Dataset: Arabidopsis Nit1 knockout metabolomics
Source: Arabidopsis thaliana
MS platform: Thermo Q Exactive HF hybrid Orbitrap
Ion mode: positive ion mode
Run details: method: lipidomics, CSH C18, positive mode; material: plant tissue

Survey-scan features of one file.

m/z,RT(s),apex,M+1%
279.1740,611,5.0e5,-
409.3836,611,4.7e5,-
532.4402,611,3.3e5,-
218.9202,611,4.0e5,-
135.0841,611,3.4e5,-
130.1633,612,4.5e5,-
756.7244,612,4.2e5,-
214.0710,613,3.9e5,-
425.8020,613,3.6e5,49
994.8610,614,1.0e6,-
999.8158,614,9.5e5,69
132.1385,614,6.1e5,-
995.8640,616,7.2e5,43
214.0305,617,3.6e5,-
214.0710,618,3.6e5,-
545.5094,619,2.8e6,44
845.7165,619,2.1e6,65
395.3678,619,1.1e6,30
1000.8519,619,1.0e6,65
713.5646,619,4.2e5,-
130.1615,619,4.0e5,-
163.1331,620,1.8e6,-
1005.8043,620,3.3e5,94
706.6514,621,4.8e5,59
195.1577,621,3.4e5,-
409.3835,622,1.6e6,30
711.6066,622,1.3e6,52
964.8130,622,3.6e5,-
214.1091,622,3.5e5,-
853.7269,624,4.9e5,58
848.7715,624,8.5e5,63
755.6690,624,8.3e5,58
477.4464,625,1.2e6,42
750.7133,625,6.5e5,53
879.7432,625,7.2e5,48
874.7871,626,1.2e6,67
900.8033,626,1.0e6,69
905.7586,626,6.7e5,62
149.0165,627,3.9e5,-
214.0708,629,3.3e5,-
